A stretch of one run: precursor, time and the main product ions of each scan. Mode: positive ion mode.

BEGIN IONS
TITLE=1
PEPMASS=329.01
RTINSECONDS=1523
98.985 100
174.992 11
176.989 5
217.047 9
313.204 7
END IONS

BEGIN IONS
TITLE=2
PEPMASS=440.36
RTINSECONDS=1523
133.086 75
227.200 100
253.141 29
309.203 52
315.157 29
321.209 29
329.172 69
339.220 56
394.300 35
438.241 89
END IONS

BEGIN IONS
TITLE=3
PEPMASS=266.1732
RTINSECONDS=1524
56.966 22
84.960 55
100.991 59
128.986 18
146.996 55
165.007 100
175.977 14
183.018 33
191.023 14
266.173 13
END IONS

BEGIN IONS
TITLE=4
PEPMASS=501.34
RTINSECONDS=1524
169.026 2
309.204 2
321.209 5
339.220 8
341.237 6
394.299 4
401.287 9
499.232 4
499.376 4
501.339 100
END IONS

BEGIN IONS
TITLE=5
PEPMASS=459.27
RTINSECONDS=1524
133.086 12
172.094 18
231.053 14
236.149 38
299.189 12
313.205 27
331.215 13
357.261 16
442.353 17
457.312 100
END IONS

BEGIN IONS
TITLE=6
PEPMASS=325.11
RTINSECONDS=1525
98.985 100
113.060 3
149.023 5
174.992 16
177.992 4
END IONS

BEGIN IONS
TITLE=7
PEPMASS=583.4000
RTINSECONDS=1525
227.200 85
228.204 11
389.250 3
427.113 4
505.314 22
567.267 3
583.393 100
END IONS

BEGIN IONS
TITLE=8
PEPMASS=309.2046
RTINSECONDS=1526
57.071 7
71.086 7
100.991 10
128.986 8
146.996 14
149.023 100
150.027 13
165.007 17
191.023 15
309.203 16
END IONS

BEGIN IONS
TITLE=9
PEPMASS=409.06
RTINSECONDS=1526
149.023 16
227.201 84
228.204 13
250.178 13
251.022 21
269.033 31
319.194 21
321.209 62
339.220 100
407.226 28
END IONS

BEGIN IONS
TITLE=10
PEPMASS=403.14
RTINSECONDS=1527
283.263 50
284.267 12
295.193 10
313.205 50
314.208 11
331.215 16
373.092 42
388.115 21
401.288 100
403.139 52
END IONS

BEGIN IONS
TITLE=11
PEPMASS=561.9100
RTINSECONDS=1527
169.026 9
172.094 27
175.075 10
175.133 16
253.141 44
309.202 19
329.172 15
445.313 100
446.316 20
461.291 23
END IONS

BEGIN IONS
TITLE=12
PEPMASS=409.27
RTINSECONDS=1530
139.050 13
149.023 17
227.200 72
250.178 16
251.022 22
269.033 28
319.195 19
321.209 50
339.220 100
407.226 25
END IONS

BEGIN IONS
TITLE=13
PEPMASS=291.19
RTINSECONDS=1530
84.960 6
165.007 4
203.023 9
219.090 5
221.033 5
231.054 6
232.928 7
245.069 5
289.293 100
291.193 12
END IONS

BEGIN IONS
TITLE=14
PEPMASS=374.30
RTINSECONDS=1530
245.070 28
285.010 39
285.173 26
286.009 62
287.007 57
303.184 26
313.205 48
343.081 71
358.105 48
374.303 100
END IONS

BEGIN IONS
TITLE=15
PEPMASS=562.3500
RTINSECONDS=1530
157.122 5
169.026 6
172.094 9
175.133 7
253.141 9
309.203 10
445.313 31
446.317 7
461.285 7
562.342 100
END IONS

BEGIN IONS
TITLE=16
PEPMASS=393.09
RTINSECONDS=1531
149.023 100
150.027 12
167.034 8
184.134 6
227.200 33
231.054 6
281.170 9
365.063 19
380.086 6
391.301 8
END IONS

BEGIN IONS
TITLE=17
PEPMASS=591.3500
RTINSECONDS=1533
172.095 4
253.141 41
254.144 6
285.010 4
309.203 13
355.069 3
489.339 8
589.393 100
591.358 64
END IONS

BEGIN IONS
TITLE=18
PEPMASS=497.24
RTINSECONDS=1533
184.073 17
227.201 100
228.204 18
266.172 4
309.204 7
409.164 6
410.271 6
417.261 16
418.265 5
495.285 6
END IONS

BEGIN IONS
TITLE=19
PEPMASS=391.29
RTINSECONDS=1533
149.023 100
150.027 9
184.133 11
227.201 15
231.054 28
249.064 14
269.033 7
313.206 7
356.070 7
389.251 16
END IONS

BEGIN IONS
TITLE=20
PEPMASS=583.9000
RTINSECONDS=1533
227.200 91
228.204 12
427.113 3
505.314 24
506.317 4
567.268 4
583.894 100
END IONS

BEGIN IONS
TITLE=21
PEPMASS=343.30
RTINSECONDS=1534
98.985 9
133.086 11
174.992 6
226.216 5
240.232 100
241.235 17
285.174 6
299.189 5
303.184 5
341.267 6
END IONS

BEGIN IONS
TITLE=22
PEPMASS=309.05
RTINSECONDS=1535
146.996 10
149.023 100
150.027 11
165.007 13
173.012 8
177.055 16
191.023 23
209.033 8
237.028 9
250.178 8
END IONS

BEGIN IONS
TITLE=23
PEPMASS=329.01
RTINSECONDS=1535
98.985 100
174.992 10
176.989 4
217.047 19
313.205 11
327.219 5
END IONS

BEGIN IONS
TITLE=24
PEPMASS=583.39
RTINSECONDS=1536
227.201 45
228.204 6
309.203 1
389.252 2
427.112 2
447.291 2
505.314 13
567.270 2
583.393 100
END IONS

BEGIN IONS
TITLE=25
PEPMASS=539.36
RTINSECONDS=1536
227.201 100
228.204 12
253.141 31
254.145 4
309.204 30
310.207 6
383.086 3
461.288 21
END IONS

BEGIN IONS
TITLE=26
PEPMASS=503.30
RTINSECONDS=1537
169.026 5
231.053 5
339.220 6
341.238 7
394.299 5
401.287 11
445.232 25
446.235 5
501.339 100
503.301 18
END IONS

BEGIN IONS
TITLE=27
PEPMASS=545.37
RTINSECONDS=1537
309.203 2
313.203 1
329.172 3
329.208 2
389.250 1
401.167 2
419.180 1
445.315 7
543.257 4
545.366 100
END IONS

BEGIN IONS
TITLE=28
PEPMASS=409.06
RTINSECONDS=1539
139.050 17
227.201 63
250.178 20
251.022 19
269.033 30
319.193 21
321.209 55
337.204 15
339.220 100
407.228 27
END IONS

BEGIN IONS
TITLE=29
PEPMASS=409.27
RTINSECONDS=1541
139.050 11
227.201 48
250.178 16
251.023 17
269.033 27
319.192 16
321.209 53
337.205 11
339.220 100
407.227 20
END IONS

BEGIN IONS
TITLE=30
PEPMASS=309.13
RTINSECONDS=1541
146.996 8
149.023 100
150.027 12
165.007 7
177.055 14
191.023 13
197.079 7
237.028 6
250.178 9
309.131 35
END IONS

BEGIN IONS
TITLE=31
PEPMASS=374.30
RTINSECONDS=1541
285.009 29
285.173 22
286.010 50
287.007 46
303.184 19
313.205 38
331.215 20
343.081 51
358.105 31
374.302 100
END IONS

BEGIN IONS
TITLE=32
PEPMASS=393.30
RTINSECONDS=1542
149.023 100
150.027 14
167.034 9
227.200 36
231.054 11
281.171 11
313.236 8
365.063 24
391.302 9
393.296 78
END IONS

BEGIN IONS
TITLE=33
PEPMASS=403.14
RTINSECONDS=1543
283.263 47
284.266 11
295.193 7
313.205 42
314.208 9
331.215 18
373.091 35
388.115 17
401.288 100
403.139 42
END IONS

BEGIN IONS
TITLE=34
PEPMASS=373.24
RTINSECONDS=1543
129.055 24
231.054 22
268.263 96
269.267 25
285.009 100
286.010 37
287.007 28
313.204 35
343.081 36
358.104 25
END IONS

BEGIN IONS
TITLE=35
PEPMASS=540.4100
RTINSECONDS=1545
227.200 100
228.204 16
253.141 21
254.145 3
309.203 21
310.207 4
383.086 3
461.287 20
462.291 5
END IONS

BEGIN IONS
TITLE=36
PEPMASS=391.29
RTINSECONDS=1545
149.023 100
150.027 10
167.034 7
227.201 13
231.054 20
249.064 9
281.171 6
329.172 6
356.070 6
389.247 9
END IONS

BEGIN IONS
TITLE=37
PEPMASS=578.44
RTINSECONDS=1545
175.133 71
309.203 100
310.187 54
339.214 57
389.251 61
447.293 71
461.292 68
463.264 49
505.334 45
576.380 86
END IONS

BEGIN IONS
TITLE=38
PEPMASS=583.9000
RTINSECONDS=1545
227.200 100
228.204 15
427.113 3
505.314 19
506.318 4
567.269 3
583.894 70
END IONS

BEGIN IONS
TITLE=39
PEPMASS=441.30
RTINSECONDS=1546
133.086 47
157.084 30
293.178 29
309.204 55
311.189 65
329.172 47
339.220 36
341.236 59
394.300 27
441.301 100
END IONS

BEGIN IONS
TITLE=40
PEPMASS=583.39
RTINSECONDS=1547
227.200 80
228.204 9
244.263 4
309.203 3
447.293 3
505.314 15
583.393 100
END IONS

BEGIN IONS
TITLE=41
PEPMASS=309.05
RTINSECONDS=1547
146.996 7
149.023 100
150.026 12
165.007 8
173.012 5
177.055 15
191.022 16
197.079 6
237.028 7
250.177 7
END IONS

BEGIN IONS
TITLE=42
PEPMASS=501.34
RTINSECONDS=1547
321.208 3
329.173 2
339.220 7
341.237 5
394.299 4
401.287 7
409.167 2
499.233 4
499.374 4
501.339 100
END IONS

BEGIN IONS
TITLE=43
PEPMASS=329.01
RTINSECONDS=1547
98.985 100
174.992 10
176.989 4
217.047 14
285.173 3
313.205 12
END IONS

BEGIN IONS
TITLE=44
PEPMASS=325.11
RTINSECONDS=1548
98.985 100
113.060 4
149.023 7
174.992 17
177.992 3
END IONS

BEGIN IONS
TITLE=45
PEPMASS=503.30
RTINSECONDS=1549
231.054 7
313.205 6
321.209 4
339.221 9
341.237 9
394.299 8
401.287 15
445.233 24
501.339 100
503.304 19
END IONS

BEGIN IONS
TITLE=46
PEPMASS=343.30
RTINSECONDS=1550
98.985 19
133.086 19
174.992 10
240.232 100
241.235 18
285.173 9
299.189 12
313.205 10
317.199 8
341.266 14
END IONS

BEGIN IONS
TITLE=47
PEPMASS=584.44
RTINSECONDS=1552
227.200 100
228.204 16
244.263 8
245.267 3
427.112 5
505.314 25
506.318 7
567.270 4
END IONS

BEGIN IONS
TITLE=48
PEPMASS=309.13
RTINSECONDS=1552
146.997 10
149.023 100
150.027 11
165.007 10
177.055 16
191.023 20
197.079 7
237.028 10
250.178 8
309.131 38
END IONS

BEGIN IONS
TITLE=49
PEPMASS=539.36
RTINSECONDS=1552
227.201 100
228.204 12
244.264 3
253.141 28
254.144 4
309.203 29
310.207 5
383.086 4
461.288 25
END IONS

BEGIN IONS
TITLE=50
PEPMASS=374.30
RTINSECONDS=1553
285.009 27
285.173 22
286.010 47
287.007 47
303.184 26
313.205 45
331.215 21
343.081 52
358.105 30
374.302 100
END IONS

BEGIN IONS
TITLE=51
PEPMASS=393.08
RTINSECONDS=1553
149.023 100
150.027 11
167.034 7
227.200 38
231.054 9
281.171 9
313.205 8
313.237 10
365.063 19
380.087 8
END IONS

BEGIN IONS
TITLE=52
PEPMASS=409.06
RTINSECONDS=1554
149.023 18
227.201 73
228.204 13
250.178 19
251.022 20
269.033 29
319.195 18
321.209 57
339.220 100
407.229 22
END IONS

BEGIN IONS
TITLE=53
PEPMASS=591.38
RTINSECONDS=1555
253.141 53
254.144 6
285.011 5
309.203 10
489.338 6
589.308 4
589.392 100
END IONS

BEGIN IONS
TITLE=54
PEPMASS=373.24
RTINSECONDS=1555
231.054 20
268.263 35
285.009 100
286.010 37
287.007 27
303.184 15
313.204 29
343.081 34
355.070 16
358.104 21
END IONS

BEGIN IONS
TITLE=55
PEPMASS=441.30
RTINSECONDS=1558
133.086 80
157.084 38
293.178 33
309.204 66
311.189 80
329.172 49
339.220 41
341.236 52
394.300 36
441.301 100
END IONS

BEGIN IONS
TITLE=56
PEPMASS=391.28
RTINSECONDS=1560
149.023 100
150.027 10
167.034 7
227.201 12
231.054 26
249.063 10
313.205 6
313.236 7
329.172 6
389.250 14
END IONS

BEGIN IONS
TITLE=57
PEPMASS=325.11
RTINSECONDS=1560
98.985 100
149.023 6
174.992 15
END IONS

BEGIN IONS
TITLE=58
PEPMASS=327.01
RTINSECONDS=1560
98.985 100
174.992 12
217.047 12
END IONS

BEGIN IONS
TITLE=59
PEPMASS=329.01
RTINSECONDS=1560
98.985 100
174.992 10
176.989 4
217.047 18
285.174 4
295.193 3
303.184 4
311.190 3
313.204 14
END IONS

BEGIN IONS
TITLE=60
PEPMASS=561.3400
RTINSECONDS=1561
172.094 3
175.133 1
253.141 10
254.144 2
309.202 3
329.172 3
330.175 1
445.312 10
461.287 2
561.339 100
END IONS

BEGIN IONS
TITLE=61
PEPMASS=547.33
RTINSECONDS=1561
309.204 5
311.190 5
329.173 7
445.313 13
446.319 4
545.365 100
547.334 46
END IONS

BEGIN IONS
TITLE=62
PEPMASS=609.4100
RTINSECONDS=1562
227.200 100
355.070 24
389.251 37
447.293 38
489.340 24
505.334 36
563.376 21
607.260 32
607.367 68
609.402 56
END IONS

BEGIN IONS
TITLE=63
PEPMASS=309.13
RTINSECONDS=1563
115.956 8
148.990 21
149.023 100
161.997 20
163.976 19
165.992 17
177.055 10
189.992 10
190.028 9
220.002 20
END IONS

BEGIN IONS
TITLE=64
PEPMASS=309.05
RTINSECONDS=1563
146.996 5
149.023 100
150.026 12
165.007 12
177.055 17
191.023 19
197.078 6
237.028 7
250.177 7
293.179 6
END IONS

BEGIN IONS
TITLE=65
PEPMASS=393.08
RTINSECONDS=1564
149.023 100
150.027 13
167.034 8
227.200 36
231.054 7
281.172 7
313.204 6
313.236 10
365.063 21
391.301 6
END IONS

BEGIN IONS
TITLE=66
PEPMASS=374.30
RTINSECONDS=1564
285.009 58
286.010 100
287.007 93
288.008 20
313.204 21
343.081 36
356.070 25
357.069 29
358.105 21
374.303 78
END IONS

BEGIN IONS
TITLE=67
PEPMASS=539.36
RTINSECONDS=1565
227.200 100
228.204 13
253.141 37
254.144 5
309.203 36
310.207 8
461.287 17
END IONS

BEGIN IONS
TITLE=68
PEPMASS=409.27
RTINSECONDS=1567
149.023 15
227.200 62
250.178 16
251.022 19
269.033 29
319.194 16
321.209 56
337.204 11
339.220 100
407.228 19
END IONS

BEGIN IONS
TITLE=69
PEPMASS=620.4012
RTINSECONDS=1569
87.043 26
89.059 73
113.058 36
115.074 20
117.089 56
133.084 37
281.171 20
309.203 51
521.310 21
620.404 100
END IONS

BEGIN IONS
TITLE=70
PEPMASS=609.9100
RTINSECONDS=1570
175.133 18
227.200 100
331.210 16
389.251 32
447.292 34
505.334 29
563.376 20
607.368 26
608.371 18
609.906 36
END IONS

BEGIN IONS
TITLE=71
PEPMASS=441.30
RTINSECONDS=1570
133.086 72
157.084 42
293.178 36
309.203 70
311.189 69
313.204 33
329.172 57
339.220 38
341.236 65
441.300 100
END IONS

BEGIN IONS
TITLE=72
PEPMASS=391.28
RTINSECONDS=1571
149.023 100
150.027 8
167.034 7
227.200 14
231.054 26
249.065 12
251.022 7
269.033 7
313.235 8
389.246 9
END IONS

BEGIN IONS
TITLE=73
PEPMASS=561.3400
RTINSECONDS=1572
172.095 3
253.141 10
254.144 2
309.203 3
329.172 4
339.219 1
345.202 1
445.313 9
461.288 2
561.339 100
END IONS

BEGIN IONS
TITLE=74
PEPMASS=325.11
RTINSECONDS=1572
98.985 100
149.023 8
174.992 16
177.992 4
285.173 3
END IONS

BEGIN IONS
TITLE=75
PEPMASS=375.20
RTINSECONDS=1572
245.069 17
287.007 16
313.205 15
331.215 10
343.081 17
358.105 11
358.195 13
373.130 23
373.184 11
375.200 100
END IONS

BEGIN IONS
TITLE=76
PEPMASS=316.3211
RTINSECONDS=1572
57.071 11
70.066 5
71.086 10
85.102 7
88.076 21
106.087 48
203.023 6
245.069 6
298.311 5
316.321 100
END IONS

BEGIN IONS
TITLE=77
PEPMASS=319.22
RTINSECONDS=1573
95.086 5
106.087 10
231.054 9
245.069 10
248.959 5
249.064 5
263.081 5
299.189 9
317.204 8
317.324 100
END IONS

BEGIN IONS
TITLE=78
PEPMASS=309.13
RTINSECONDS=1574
146.996 7
149.023 100
150.027 13
165.007 9
177.054 15
191.023 18
197.078 7
237.028 8
250.177 7
309.131 39
END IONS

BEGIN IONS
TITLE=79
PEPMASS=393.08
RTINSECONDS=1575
149.023 100
150.027 11
227.201 38
228.204 5
231.054 7
269.033 5
281.171 9
313.236 9
365.063 16
391.302 6
END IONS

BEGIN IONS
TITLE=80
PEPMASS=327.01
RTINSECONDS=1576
98.985 100
174.992 11
217.047 12
END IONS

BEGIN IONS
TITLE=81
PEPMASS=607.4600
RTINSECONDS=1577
175.133 6
309.203 7
310.188 5
320.256 10
389.250 5
447.293 6
463.263 4
489.340 8
505.336 5
605.365 100
END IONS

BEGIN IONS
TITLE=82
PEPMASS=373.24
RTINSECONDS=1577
135.081 28
211.079 23
268.263 43
285.009 100
286.010 34
287.007 27
313.205 24
343.081 30
358.104 21
358.196 47
END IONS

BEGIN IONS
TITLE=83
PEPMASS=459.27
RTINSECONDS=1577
172.094 18
231.054 11
236.149 84
313.205 25
331.215 13
352.356 14
357.261 16
442.352 61
443.356 16
457.312 100
END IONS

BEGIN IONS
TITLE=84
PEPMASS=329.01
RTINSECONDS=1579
98.985 100
174.992 11
176.989 4
217.047 13
303.182 4
313.204 11
END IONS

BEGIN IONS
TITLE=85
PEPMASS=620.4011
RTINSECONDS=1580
87.043 29
89.059 73
113.058 26
115.074 22
117.089 55
133.084 39
281.172 29
309.203 35
463.267 21
620.406 100
END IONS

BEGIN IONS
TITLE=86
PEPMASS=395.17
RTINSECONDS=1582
133.086 43
227.200 26
239.149 12
247.929 15
325.169 12
325.206 15
365.062 19
393.210 100
393.296 44
395.167 16
END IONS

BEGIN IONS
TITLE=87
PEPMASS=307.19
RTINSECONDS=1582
146.996 4
149.023 100
150.027 10
165.007 4
177.055 17
191.022 7
197.078 4
237.028 4
305.157 6
END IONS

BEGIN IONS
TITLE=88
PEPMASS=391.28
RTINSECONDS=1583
149.023 100
150.027 10
167.034 8
227.200 13
231.054 24
249.064 12
286.009 7
313.236 6
329.172 6
389.250 8
END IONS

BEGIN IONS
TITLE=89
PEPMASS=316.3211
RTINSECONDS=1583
57.071 16
70.066 8
71.086 16
85.102 10
88.076 26
106.087 70
203.023 5
245.069 3
298.311 4
316.321 100
END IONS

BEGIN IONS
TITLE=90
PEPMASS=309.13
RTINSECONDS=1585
146.996 6
149.023 100
150.027 12
165.007 6
173.012 6
177.055 16
191.023 13
209.033 5
237.028 6
309.131 28
END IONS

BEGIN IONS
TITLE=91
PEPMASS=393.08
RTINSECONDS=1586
149.023 100
150.027 12
167.034 6
227.200 37
228.204 6
231.054 6
281.172 12
303.155 10
313.236 9
365.062 8
END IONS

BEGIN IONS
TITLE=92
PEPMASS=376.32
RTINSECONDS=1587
135.081 73
203.022 32
227.200 17
245.070 43
263.080 24
285.173 14
315.148 21
358.195 18
374.303 75
376.318 100
END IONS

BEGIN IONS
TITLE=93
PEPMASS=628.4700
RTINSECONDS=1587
227.201 100
228.204 17
549.341 13
550.344 4
END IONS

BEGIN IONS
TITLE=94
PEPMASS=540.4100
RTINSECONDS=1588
227.201 100
228.204 17
253.141 23
254.144 3
281.172 5
309.203 22
310.207 5
461.287 13
462.291 4
END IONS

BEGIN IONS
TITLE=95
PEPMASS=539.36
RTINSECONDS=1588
227.201 100
228.204 11
253.141 23
254.144 4
281.172 6
309.203 23
310.207 5
461.288 9
END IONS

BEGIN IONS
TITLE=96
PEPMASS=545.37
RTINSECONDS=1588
172.094 2
179.107 2
309.203 2
329.172 4
329.208 2
445.315 5
453.180 3
543.260 3
543.332 1
545.366 100
END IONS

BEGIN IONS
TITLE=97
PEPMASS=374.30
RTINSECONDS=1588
135.081 79
285.010 38
285.173 27
286.010 60
287.007 56
303.184 26
313.204 41
343.081 47
358.104 27
374.302 100
END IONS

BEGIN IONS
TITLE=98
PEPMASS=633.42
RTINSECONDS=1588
309.203 7
313.204 2
315.148 2
329.172 13
363.196 5
374.303 2
376.319 6
473.295 2
631.314 2
633.419 100
END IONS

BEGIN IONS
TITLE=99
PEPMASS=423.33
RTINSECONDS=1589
133.086 13
227.200 8
263.059 29
281.069 21
309.203 21
322.310 8
376.288 17
394.299 100
395.073 10
395.302 27
END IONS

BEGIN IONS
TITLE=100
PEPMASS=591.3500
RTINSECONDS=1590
175.132 4
202.096 8
253.141 51
254.144 9
285.010 5
309.203 12
363.196 29
489.342 6
589.393 100
591.348 88
END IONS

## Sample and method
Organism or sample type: Theonella swinhoei
Mass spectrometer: Q Exactive
Preparation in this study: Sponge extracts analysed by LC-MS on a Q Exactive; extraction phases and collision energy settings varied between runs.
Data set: Theonella swinhoei (white chemotype)
